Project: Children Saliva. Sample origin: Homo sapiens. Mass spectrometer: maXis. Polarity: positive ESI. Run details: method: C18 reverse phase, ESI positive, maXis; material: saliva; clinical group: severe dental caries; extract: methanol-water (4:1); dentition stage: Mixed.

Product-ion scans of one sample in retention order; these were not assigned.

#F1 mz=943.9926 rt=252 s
strong (>30%): 943.992
medium (5-30%): 721.216 817.413 631.160 925.956 548.287 642.048 780.109 206.069 827.781 854.172 621.774 796.854 519.091 484.043 485.848 516.767
weak (<5%): 890.724 926.632 562.932 598.958 756.911

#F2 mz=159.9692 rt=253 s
strong (>30%): 141.961 97.969 159.969
medium (5-30%): 141.090 133.077 124.966 117.931 143.979 100.925
weak (<5%): 115.974

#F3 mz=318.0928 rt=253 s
strong (>30%): 232.043
medium (5-30%): 301.083 187.002 299.152 243.058 236.829 146.978 231.052 203.034 87.056 187.022 295.868 202.036 156.866 189.842 247.065 267.081 183.994 162.830 248.906 283.188 254.843 272.857 217.005 274.072 277.997 260.855 252.841

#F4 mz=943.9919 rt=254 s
strong (>30%): 382.452 418.285 433.074 521.942 621.812 347.010 400.276 690.586 288.834 890.414 412.743 614.643 357.875 607.786 522.084 892.549 328.804 611.988 871.705 547.638
medium (5-30%): 920.339

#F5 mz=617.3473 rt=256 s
strong (>30%): 585.324 207.095 195.100 165.086 359.200 283.159 271.149 586.322 177.090 377.220
medium (5-30%): 239.132 587.328 301.156 329.190 197.031 209.110 208.102 583.511 315.180 241.140 371.153 401.951 273.157 446.177 267.132 285.167 397.772 495.557

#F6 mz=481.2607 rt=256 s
strong (>30%): 177.089 207.098 359.206
medium (5-30%): 283.146 329.196 168.037 442.214 389.209 360.200 313.157 377.214 207.061 253.133 267.174 305.098 237.058 417.052 351.158 416.770 459.249 237.104 284.145 341.740 435.814 324.884 223.132 406.295 178.102

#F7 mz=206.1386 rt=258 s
strong (>30%): 206.140
medium (5-30%): 184.147

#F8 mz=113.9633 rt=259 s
strong (>30%): 113.963
medium (5-30%): 90.950 100.945

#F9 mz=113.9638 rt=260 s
strong (>30%): 113.964
medium (5-30%): 90.947
weak (<5%): 90.983

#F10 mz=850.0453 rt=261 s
strong (>30%): 807.997
medium (5-30%): 809.004 359.948 808.233 514.789 675.983 306.806 707.822 541.978 351.958 583.671 588.703 563.976 656.979 635.960 388.988 660.161 505.702 354.855 734.829 830.405 543.964 789.810
weak (<5%): 198.971 494.657 401.102 452.946 329.841

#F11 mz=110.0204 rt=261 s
strong (>30%): 110.020 99.013 87.005
medium (5-30%): 90.008 77.999 98.015
weak (<5%): 81.935 96.007 98.972 104.009 99.948 95.949 86.004 102.045 99.100

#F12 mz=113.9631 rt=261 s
strong (>30%): 113.964
medium (5-30%): 114.090 113.990
weak (<5%): 114.260

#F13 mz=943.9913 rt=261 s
strong (>30%): 943.989
medium (5-30%): 254.027 274.985 893.832 325.079 570.931 769.513 565.257 414.670 585.056 444.929 690.970 718.877 836.357 321.012 417.998 741.630 917.570 704.933 737.885 335.162 449.902 900.498 905.137 487.140
weak (<5%): 772.750 810.143 920.641

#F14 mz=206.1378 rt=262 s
strong (>30%): 163.006 182.970 174.090 189.143 188.125
medium (5-30%): 175.115

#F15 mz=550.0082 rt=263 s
strong (>30%): 526.993
medium (5-30%): 539.009 538.505 527.511 113.961 340.921 517.991 248.917 133.969 470.990 509.995 299.252 204.957 440.460 95.009 528.500 479.106 119.958 528.014 537.510 226.918 524.437 129.932 307.902 507.131 518.978 115.959 543.990

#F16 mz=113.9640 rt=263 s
strong (>30%): 113.965
medium (5-30%): 90.948 89.962

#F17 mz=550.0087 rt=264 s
strong (>30%): 526.991 527.497 525.991 538.498 550.003
medium (5-30%): 133.970 517.988 470.988 539.001 236.960 531.509 537.515 374.842 514.993 320.914 325.961 115.960 509.283 113.962 319.927 523.949 229.920 186.123 485.124 282.803 309.175 314.931 482.494

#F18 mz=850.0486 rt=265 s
strong (>30%): 808.005 850.054
medium (5-30%): 271.198 808.989 369.969 346.403 388.078 270.797 238.957 503.949 257.973 418.026 783.515 231.122 295.808 563.955 386.990 380.859 452.699 645.182 453.092 319.926 354.759 644.014 285.355 695.993 809.038 693.995

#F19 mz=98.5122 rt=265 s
strong (>30%): 87.004

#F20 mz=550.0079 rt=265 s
strong (>30%): 526.993 115.959
medium (5-30%): 527.497 229.918 538.503 539.503 246.923 321.924 527.988 188.008 250.918 528.501 540.362 301.159 526.009 193.022 436.001 299.257 382.032 510.012 113.971 528.988 295.134 537.496 240.950 480.023 489.048 373.776

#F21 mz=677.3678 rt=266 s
strong (>30%): 177.088 207.101 283.154 613.321 659.352 163.072 551.281
medium (5-30%): 359.208 475.226 269.140 253.141 645.360 616.332 360.218 552.276 606.645 445.224 315.191 552.484 284.148 640.511 522.262 326.358 407.443 441.487 346.003 525.908 647.351

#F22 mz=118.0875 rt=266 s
strong (>30%): 118.088
medium (5-30%): 108.015 90.903
weak (<5%): 91.058

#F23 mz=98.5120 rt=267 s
strong (>30%): 87.004
medium (5-30%): 90.989 96.011 76.999

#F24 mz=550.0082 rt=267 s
strong (>30%): 526.993 538.506
medium (5-30%): 115.962 527.499 517.990 454.937 508.983 432.931 539.500 259.937 422.495 550.010 295.191 133.970 488.159 523.953 93.013 492.986 453.000 248.920 313.265 184.953 250.919 396.447 228.896 281.864 340.936 209.834

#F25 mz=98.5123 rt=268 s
strong (>30%): 98.511 89.506
medium (5-30%): 87.006 77.997 88.299

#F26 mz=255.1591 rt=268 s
strong (>30%): 195.139 255.163
medium (5-30%): 151.152 137.126 137.097 173.141 85.106 211.091 125.090 196.118 195.115 114.135 182.937 193.193 196.140 177.169 154.935 197.067
weak (<5%): 197.146

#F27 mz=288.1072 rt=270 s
strong (>30%): 288.108
medium (5-30%): 286.116 167.017 187.025 166.032 253.202 286.198 105.065 101.964 162.973 223.079 245.128 225.236 122.105 269.204 215.996 184.050 239.113 155.022 150.983 160.024 178.040 121.012 220.132 269.248 187.107 113.963 228.947

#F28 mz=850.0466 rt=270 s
strong (>30%): 808.002 809.002 850.048
medium (5-30%): 675.987 523.972 270.972 319.934 237.980 247.941 417.151 503.048 576.139 810.003 787.740 299.921 715.157 319.885 543.958 613.297 610.093 805.454 375.249 773.984 296.985 524.032 543.911 604.036 337.171

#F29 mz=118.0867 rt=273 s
strong (>30%): 118.084
medium (5-30%): 108.014 99.007 112.977

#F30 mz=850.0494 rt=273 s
strong (>30%): 808.000 850.043
medium (5-30%): 809.001 675.988 250.910 814.152 635.351 537.670 432.947 780.067 337.172 657.002 655.961 523.958 803.254 256.958 318.799 413.714 501.939 565.982 464.708 544.972 561.969 311.118 797.931 410.969 622.027 359.943

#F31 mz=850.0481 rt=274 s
strong (>30%): 807.999 850.059
medium (5-30%): 808.999 227.924 809.050 184.078 299.919 543.974 393.943 675.968 411.946 810.032 740.961 348.829 267.020 256.926 547.150 796.155 637.996 520.883 845.964 175.980 432.958 265.032 764.521 553.230 676.005 587.721

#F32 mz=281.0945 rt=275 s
strong (>30%): 258.078
medium (5-30%): 240.072 199.995 265.248 279.163 185.093 279.288 230.076 265.067 247.024 279.234 258.132 181.980 171.023 279.111 215.038 239.160 185.982
weak (<5%): 184.017 261.831

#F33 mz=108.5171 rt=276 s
strong (>30%): 87.003 89.008 98.016 97.949 99.951 100.131
medium (5-30%): 92.065

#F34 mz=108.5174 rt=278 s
strong (>30%): 87.004
medium (5-30%): 82.999 81.998 90.906 78.000
weak (<5%): 98.037

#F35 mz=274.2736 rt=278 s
strong (>30%): 253.089 107.068 95.085 99.987 123.081 244.107 115.076 173.006 215.859 256.247

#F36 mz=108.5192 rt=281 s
strong (>30%): 87.005 96.012 99.946 82.999

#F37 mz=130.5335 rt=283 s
strong (>30%): 86.021 88.981 109.019 122.021 90.904
medium (5-30%): 111.017 113.964

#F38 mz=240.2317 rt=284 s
strong (>30%): 240.231 209.059
medium (5-30%): 199.109 158.954 152.065 197.086 96.090 208.123 221.113
weak (<5%): 126.947 180.922 217.025 220.904 91.049 138.982 158.976 209.029 123.119 182.973 159.968 215.120

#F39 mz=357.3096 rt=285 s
strong (>30%): 240.233 357.312
medium (5-30%): 241.234 240.302 340.232 315.122 339.115 151.062 183.173 212.036 316.145 355.243 213.073
weak (<5%): 274.948 276.874 312.166 239.837 260.027 323.253 295.256 309.245 333.058 299.000 207.972 314.103 283.148 109.102 168.917

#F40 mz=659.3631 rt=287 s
strong (>30%): 207.101 177.088 283.156 597.327 359.200
medium (5-30%): 284.153 208.098 178.086 272.000 480.330 627.328 360.212 539.666 160.972 634.165 163.071 254.137 269.128 285.165 315.172 628.365 596.993 246.924 495.040 421.207 367.874 203.973 216.040

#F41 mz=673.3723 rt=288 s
strong (>30%): 359.203 283.151 207.098
medium (5-30%): 206.756 597.284 462.897 572.733 637.212 574.637 419.189 630.200 177.089 523.860 284.115 355.017 239.125 568.445 604.019 360.207 612.284 455.180 632.891 208.100 301.051 340.291 178.074 466.098 630.306

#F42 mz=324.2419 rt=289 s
strong (>30%): 324.240 280.180
medium (5-30%): 220.097 221.061 255.907 290.162 275.143 245.224 281.183 199.982 200.033 302.900 95.017 242.958 267.260 277.849 264.985 307.043 307.211 303.294 305.928
weak (<5%): 131.924 307.241 222.120

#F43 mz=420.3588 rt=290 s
strong (>30%): 420.356
medium (5-30%): 357.206 339.200 380.214 158.154 362.927 197.983 249.977 282.884 294.731 314.831 399.262 378.082 383.734 260.900 385.186 177.091 356.055 331.010 375.233 357.871 376.194 270.071 295.889 398.915 205.075 337.240 385.086

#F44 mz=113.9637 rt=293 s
strong (>30%): 113.963
weak (<5%): 101.507

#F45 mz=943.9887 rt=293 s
strong (>30%): 943.991
medium (5-30%): 543.906 226.107 752.718 220.865 232.046 711.919 823.868 689.375 415.087 658.657 296.044 923.030 816.143 838.198 414.901 553.748 614.693 820.052 611.876 515.048 887.563 705.308 758.927 857.777 898.887 370.198
weak (<5%): 413.223

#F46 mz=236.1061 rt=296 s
strong (>30%): 225.099 216.096 175.048 234.107
medium (5-30%): 231.018 221.034 193.086 217.129 180.004 196.963 214.041 225.166 182.012 190.916 212.965 211.986 220.196

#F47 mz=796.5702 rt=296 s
strong (>30%): 376.259 421.317
medium (5-30%): 377.264 422.319
weak (<5%): 394.266 378.268 423.319 293.187 292.198 302.186 275.171 303.191 209.129

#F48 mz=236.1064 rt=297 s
strong (>30%): 137.100 152.935 100.988 211.986 219.081 213.920 189.017 201.117

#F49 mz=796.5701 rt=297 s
strong (>30%): 421.318 376.258
medium (5-30%): 422.321 378.268 377.267 380.977 513.022 525.935
weak (<5%): 756.066 511.818 654.139 695.305 426.896 177.038 775.541 757.849 693.927 210.128 369.966 229.923 369.039 546.971 754.963 747.976 466.143 293.189 295.844 275.168

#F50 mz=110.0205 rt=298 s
strong (>30%): 99.947 90.006 110.021 99.012 87.004 81.936
medium (5-30%): 98.908 98.856

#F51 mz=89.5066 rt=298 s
strong (>30%): 87.003
medium (5-30%): 77.999 89.507 78.498
weak (<5%): 82.999
